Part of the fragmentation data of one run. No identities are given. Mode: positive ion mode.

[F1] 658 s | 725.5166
558.2957 100
666.4219 40
260.7627 30
125.0574 22
104.1046 18
666.4824 17
667.3627 16
558.4527 15
558.2426 13
708.5503 11
667.4713 9
560.3485 7
499.2197 7
558.6461 5
344.7263 5

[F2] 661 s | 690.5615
184.0732 100
690.5618 19
185.0766 17
280.8201 8
606.2938 4
270.7929 3
438.7099 3

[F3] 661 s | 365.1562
112.8957 100
365.1567 47
81.0696 5
122.9231 4

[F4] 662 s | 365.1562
112.8948 100
365.1563 52
122.9234 21
154.0950 3

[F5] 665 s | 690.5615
184.0737 100
185.0748 17
690.5578 17
606.2961 5
280.8156 5
354.7531 4
112.8931 3

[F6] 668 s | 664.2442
71.0866 100
580.2712 61
262.7554 57
272.7899 49
338.6854 34
579.7431 34
608.3836 28
552.3120 25
96.9244 20
515.1298 20
580.9794 19
521.1943 17
609.9359 11
581.2677 9
272.8221 8
551.3223 7
411.9197 5
262.7980 3

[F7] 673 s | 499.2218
184.0727 100
186.0783 72
185.0737 69
499.2242 67
162.9551 51
112.8955 33
104.1058 24
464.2646 20
170.9475 15
149.1274 13
163.1093 12
105.1084 12
256.8186 7
399.2451 6

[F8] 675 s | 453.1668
453.1650 100
114.8921 44
440.5053 10
40.9608 9
198.8560 7
116.8915 6
208.8791 4
122.9235 3
112.8957 3
89.0593 2
279.1127 2
401.3445 2

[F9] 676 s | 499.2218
185.0755 100
162.9536 99
184.0732 83
499.2216 76
104.1048 41
105.1100 35
338.2796 23
106.1098 21
481.3294 17
186.0823 15
144.8611 12
291.0846 8
323.2243 7
252.1254 7
340.9716 6
184.1438 4

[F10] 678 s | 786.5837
450.7405 100
184.0716 77
534.7009 47
534.2914 36
292.8450 36
282.8152 28
535.2994 28
532.6971 27
290.8490 26
364.7760 24
458.7612 20
104.1032 20
104.0938 19
366.7755 17
283.8179 14
713.4926 11
280.8199 10
544.7299 10
460.7224 9
504.3073 9
114.8943 8
451.9361 8

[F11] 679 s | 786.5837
184.0718 100
450.7375 82
534.2930 53
282.8167 46
534.7007 42
290.8457 32
366.7794 24
448.7399 22
292.8429 21
786.5953 21
71.0728 21
280.8146 18
532.6956 14
124.9191 14
619.2599 11
374.8020 10
619.1353 10
560.2981 10
364.7736 8
617.3671 7
535.3034 7
449.7434 5

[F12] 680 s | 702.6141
184.0726 100
534.2935 34
535.2938 18
290.8456 12
280.8178 7
282.8151 7
450.7401 6
475.2277 6
86.0971 6
104.1059 6
206.8859 4
366.7748 4

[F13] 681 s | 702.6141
184.0733 100
534.2945 32
290.8466 14
535.3015 7
280.8138 7
206.8829 6
104.1077 6
282.8174 6
475.2227 5
450.7331 3

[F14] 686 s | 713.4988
713.4982 100
654.4243 74
530.4401 20
162.9563 15
655.4297 12
87.1012 7
461.9350 7
378.8028 7
695.4132 6
206.8786 5
292.8450 5
86.0961 3
460.7512 2
693.9078 2

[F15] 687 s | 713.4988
713.4988 100
654.4280 34
86.0953 14
655.3996 9
162.9545 9
292.8466 5
655.4284 5
459.7716 4
376.8056 4
530.4411 4
529.3078 4
598.2466 4
290.8492 3
461.8883 2
246.1101 2
531.4279 2
546.3378 2
655.2440 2
546.3036 2
688.4536 1
629.6555 1
212.0982 1

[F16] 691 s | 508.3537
184.0739 100
104.1057 52
112.8976 24
114.8937 19
264.7592 8
164.9576 6
240.0967 4

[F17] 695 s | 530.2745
184.0636 100
471.1807 86
307.1336 76
284.2661 53
133.0862 50
229.0675 29
272.7965 19
472.3875 19
469.1515 8
395.7235 7
299.1547 6
184.1168 4

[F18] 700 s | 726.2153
558.2931 100
104.1047 44
499.2121 20
559.2764 11
559.2090 9
86.0916 7
572.4730 5
556.2075 5
555.2043 4
559.4184 4
262.7541 4
104.1392 3

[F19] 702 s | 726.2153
558.2960 100
104.1062 24
558.2360 13
559.2956 11
251.1218 7
499.2141 5
562.3373 4
401.0252 4

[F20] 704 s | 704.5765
184.0734 100
185.0767 34
536.2913 17
704.5712 17
282.8120 11
104.1071 9
534.2933 8
284.8125 8
535.2990 6
133.0838 5
292.8489 4
477.2060 3
450.6800 3
537.3075 3

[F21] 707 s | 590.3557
104.1077 100
590.3572 29
531.2850 22
86.0959 14
506.2632 12
532.2865 10
60.0815 9
280.8144 8
447.1819 8
270.7918 7
348.7248 7
274.7854 5
338.6860 4
313.2709 4
262.7563 3

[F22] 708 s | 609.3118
104.1072 100
609.3089 34
550.2350 31
105.1112 21
551.2604 19
535.2996 13
86.0979 10
549.2341 9
536.3098 7
534.2941 6
339.1232 6
355.0716 5
310.9282 5
281.0478 5
533.2823 4
272.7869 4
208.8812 4
477.4372 4
59.0592 3

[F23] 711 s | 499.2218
104.1068 100
184.0729 71
186.0779 65
105.1089 56
264.7540 19
481.3323 15
106.1074 15
253.0831 14
331.0355 12
185.0783 9
183.7831 4
422.2422 4

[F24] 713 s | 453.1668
453.1695 100
277.0482 8
122.9232 6
329.3273 4
114.8887 2

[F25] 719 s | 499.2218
104.1067 100
184.0736 86
185.0754 82
186.0781 76
499.2234 67
481.3365 62
105.1099 44
187.0773 26
112.8966 21
293.1183 16
87.0996 14
266.7484 12
263.2282 12
315.2753 11
340.6776 8
359.2579 8
341.0333 8
453.1144 8
478.3337 7
116.8883 6
482.3546 5
106.1117 4

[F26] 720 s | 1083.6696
1083.6664 100
560.3135 31
562.3262 23
538.3911 6
564.3416 6
561.3110 4
104.1040 4
748.4569 4
162.9551 4
627.4812 3
846.0258 3
640.3478 3
754.4640 3
503.2486 2
1036.9828 2
561.6992 2
628.4672 2
625.4594 2
563.3327 2
1081.6193 2
1007.8913 1
935.9586 1

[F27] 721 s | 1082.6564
1082.6577 100
562.3256 27
559.2928 17
563.3297 15
104.1042 12
560.3044 9
561.3203 7
957.5707 5
503.2501 4
558.3026 4
1057.6667 4
626.4585 4
535.2970 4
499.2127 3
756.4970 2
629.4652 2
561.1818 2
562.6373 1
1026.1483 1
838.4516 1
559.1637 1
840.4161 1

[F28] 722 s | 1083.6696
1083.6697 100
562.3233 36
560.3096 35
104.1066 13
563.3264 7
501.2284 6
114.8923 4
561.3087 4
244.1238 4
534.3053 3
564.3313 3
558.2990 2
1081.6670 2
627.4692 2
571.6520 2
587.3124 2
535.2953 2
503.2449 2
748.4734 2
560.2410 2

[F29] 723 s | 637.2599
563.3276 100
562.3266 78
104.1065 70
504.2513 23
561.3058 20
86.0952 19
105.1075 12
564.3976 11
503.2386 10
564.3262 10
560.1612 8
365.0717 7
562.5336 5
560.2994 4
564.5988 3
505.2533 3

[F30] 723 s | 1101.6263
1101.6235 100
104.1054 29
582.2935 18
606.2840 14
558.2849 11
534.2966 9
560.2885 6
583.2977 6
559.3032 4
877.6237 4
499.2135 4
564.3310 4
580.2702 4
1060.6521 3
766.4965 2
86.0946 2
1017.9337 2
577.1769 2
1058.6702 2
562.3171 2
499.5001 2
420.9828 1

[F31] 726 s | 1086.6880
1086.6836 100
562.3270 28
563.3288 27
104.1072 22
105.1132 5
559.2917 4
560.2987 4
476.2140 3
565.3166 3
758.4709 2
558.2817 2
1065.1467 2
534.2886 2
563.4822 2
561.3180 2
536.2792 2
1031.6327 2
963.3933 1
564.3324 1
523.2169 1
562.6461 1
473.1979 1

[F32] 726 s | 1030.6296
1030.6327 100
535.2984 37
534.2896 18
536.2921 10
104.1057 6
563.3287 4
60.0801 4
475.2218 3
778.5306 3
584.3162 2
562.3151 2
714.3201 2
476.2287 2
507.2643 2
584.3681 2
506.2698 1
608.2203 1
475.4777 1

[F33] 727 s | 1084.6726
1084.6685 100
562.3254 52
563.3273 22
561.3130 17
560.3066 13
104.1089 8
503.2512 4
564.3285 4
559.2477 2
815.4739 2
112.8894 2
559.2841 2
105.1110 2
580.2705 2
546.3517 2

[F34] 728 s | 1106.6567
1106.6556 100
562.3262 33
104.1048 23
583.2922 21
582.2941 14
587.3281 13
535.2973 10
585.3056 10
563.3102 10
560.2933 9
582.2060 8
584.3015 8
538.3026 7
586.3090 6
648.4330 5
501.2347 4
538.3823 4
461.2755 3
536.3670 3
583.9878 3
957.9265 3
588.8482 3

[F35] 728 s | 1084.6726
1084.6711 100
562.3255 45
561.3121 21
560.3077 13
563.3300 7
564.3207 6
503.2557 5
562.2627 4
626.4594 4
537.3685 3
104.1061 3
504.2526 3
105.1096 3
1082.6602 3
86.0889 2
522.7308 2
609.4578 2
538.3793 2
584.6681 1

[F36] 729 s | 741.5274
741.5292 100
682.4565 40
683.4616 15
584.3078 14
558.4673 11
162.9561 8
558.4952 5
582.2938 4
496.3461 4
535.2935 4
166.9066 3
558.2763 3
682.8849 3
272.7806 2
682.3743 2
686.9118 2

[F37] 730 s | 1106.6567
1106.6648 100
584.3148 49
104.1071 32
560.2986 30
562.3311 24
585.3068 17
501.2276 7
583.3411 7
537.2852 7
583.2861 5
582.2833 5
585.0809 5
558.2872 4
564.3234 3
561.3137 2
503.2578 1

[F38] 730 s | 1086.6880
1086.6925 100
562.3307 41
563.3304 40
502.2350 10
503.2492 7
936.1633 6
628.4575 5
629.4777 3
562.6898 3
1016.0576 2
666.8287 2
566.2776 2
1063.0747 1

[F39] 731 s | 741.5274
741.5266 100
682.4540 20
218.1361 16
683.4686 11
184.0744 9
523.2227 8
584.3015 6
494.3240 6
251.9315 5
86.0947 3
683.5125 3
681.3685 3
558.4634 3
582.2916 1
325.2172 1
189.1537 1

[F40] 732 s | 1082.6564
1082.6616 100
104.1044 35
559.3012 32
561.3030 26
560.3134 25
562.3276 17
563.3104 11
934.9796 9
558.2923 9
503.0441 8
710.1700 8
1006.0813 6
933.9379 5
1006.0477 4

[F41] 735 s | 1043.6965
1043.7036 100
522.3568 15
524.3644 14
520.3411 9
548.3110 8
496.3337 6
534.2866 4
560.2980 3
45.0326 3
536.3165 2
561.3204 2
1006.0630 2
625.4360 2
499.2211 1
184.0714 1
548.3587 1
1004.0634 1
500.1873 1
626.3278 1

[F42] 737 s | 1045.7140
1045.7133 100
104.1063 30
522.3522 21
823.6129 16
558.9279 9
524.3676 9
114.8924 8
535.2951 8
560.3085 7
61.0845 7
112.8945 6
625.4664 5
184.0818 4
1010.1002 4
520.7059 3
524.7688 3
1002.0370 2

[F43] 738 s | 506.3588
506.3581 100
104.1058 81
86.0966 25
447.1891 16
184.0726 14
162.9552 13
306.1280 11
285.2298 5
447.2874 5
205.8499 4
256.2559 2

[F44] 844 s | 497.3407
184.0743 100
497.3432 87
104.1065 78
105.1107 63
479.3335 37
86.0951 18
185.1417 13
100.1082 12
185.0753 11
47.0376 11
327.1875 10
437.2064 8
315.2796 7
479.3058 7
260.1058 6
443.3046 5
106.0631 5
259.1110 4
463.2571 3
195.1208 3

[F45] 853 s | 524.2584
285.1831 100
481.2322 98
104.1061 87
184.0734 83
331.1869 48
461.2170 40
463.2162 38
106.0886 20
268.1759 20
332.1938 14
441.7991 14
507.3578 11
506.3611 9
520.8487 4

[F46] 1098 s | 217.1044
217.1037 100
109.0748 39
80.9475 26
157.0967 22
176.0594 15
160.0940 6
161.7972 3

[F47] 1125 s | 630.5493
630.5547 100
164.1530 17
109.1007 15
108.0885 14
140.0665 8
245.2290 8
98.1036 7
402.9881 7
250.0559 7
341.1064 6
167.0903 5
614.4188 5
560.3251 4
289.2534 3
249.2565 3
221.1150 3
358.0399 3
571.2234 2
474.0268 2
371.1566 2
133.0836 2
346.2771 2

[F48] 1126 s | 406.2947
406.2890 100
45.0447 79
273.2594 34
94.0270 33
360.3271 31
360.2904 20
81.0175 18
178.0459 17
253.0525 16
176.0653 13
304.1866 11
210.0472 10
202.1129 9
347.2870 8
241.1086 7
224.0574 6
329.9970 5
346.8911 5
234.1797 5
286.0609 4
176.0829 3

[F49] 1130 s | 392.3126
392.3140 100
81.0178 32
262.1756 28
276.1924 18
295.1520 16
335.1743 16
45.0435 15
249.1819 10
124.1218 9
125.0932 8
55.0532 8
103.0126 8
149.0239 8
374.3099 7
94.0240 5
71.0473 5
187.9686 5
164.1049 4
374.2653 4
151.0899 4
185.1193 4
229.1036 3

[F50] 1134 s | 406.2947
210.0517 100
43.0185 48
184.0903 45
97.0662 41
219.0367 38
137.0823 32
67.0023 26
46.0473 22
249.0644 20
360.2778 18
233.0269 15
176.0628 14
203.0920 13
290.1746 10
45.0430 10
108.1495 6
318.1957 6
97.0962 4
209.0802 4
123.1153 4

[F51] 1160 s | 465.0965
210.0496 100
184.0690 14
329.1419 11
45.0440 11
211.0519 8
176.0608 5
421.2535 5
397.1075 5
407.2436 5
429.3017 5
238.1455 3

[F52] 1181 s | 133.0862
45.0347 100
103.0551 27
55.0368 18
44.0483 16
133.0866 8
118.0592 6
103.0922 3
116.0520 3

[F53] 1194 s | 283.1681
45.0343 100
89.0611 52
151.0813 15
151.0942 10
177.0902 9
150.0752 7
177.1092 6
164.0995 6
114.0934 5
57.0338 5
263.0682 4
133.0834 4

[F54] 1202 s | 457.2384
59.0593 100
179.0640 62
60.0518 55
213.0667 36
297.1286 32
385.1769 28
123.0438 26
388.0497 20
268.0818 19
263.1235 14
231.2106 13
160.0288 13
285.1455 12
139.0343 11
327.1293 6
338.1778 5
250.9458 3

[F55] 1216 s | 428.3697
59.0599 100
45.0447 71
230.2126 29
180.1049 27
211.1407 27
162.1238 24
192.0401 23
249.0572 21
410.1452 18
238.0961 12
324.1440 11
250.0656 11
207.0937 6
428.3653 4
207.1086 4
183.0604 3

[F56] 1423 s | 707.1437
434.1283 100
639.1474 28
571.1688 18
436.1337 13
160.0324 12
434.8761 11
707.1508 9
435.1230 9
45.0431 7
454.0989 6
184.0710 6
502.0962 5
703.2303 4
588.4857 4
572.1809 4
478.9497 3

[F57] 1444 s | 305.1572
305.1556 100
129.0510 21
95.0863 15
179.0811 12
188.0651 9
91.0561 7
126.9699 5
187.9409 4
286.1409 4
162.1781 4
58.0632 3
144.9890 1

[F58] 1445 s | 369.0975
287.2015 100
139.1109 81
185.0977 79
141.9986 62
184.0708 46
193.1208 39
271.0992 39
324.0858 38
310.1271 35
261.1190 28
152.0314 26
74.0213 18
324.3260 17
245.0719 16
59.0483 16
233.1914 13
142.0353 6
139.1564 4

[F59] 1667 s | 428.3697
59.0606 100
45.0446 57
175.1462 13
130.1569 9
339.0363 8
136.0747 7
121.0481 6
95.0839 5
133.0879 4
340.0350 4

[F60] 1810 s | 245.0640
245.0618 100
149.0828 56
124.1142 49
204.0705 42
111.0440 38
132.0709 18
149.1206 3

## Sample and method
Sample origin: Homo sapiens
MS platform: 6545 Q-TOF LC/MS
Run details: dose: 10 uL injection
Data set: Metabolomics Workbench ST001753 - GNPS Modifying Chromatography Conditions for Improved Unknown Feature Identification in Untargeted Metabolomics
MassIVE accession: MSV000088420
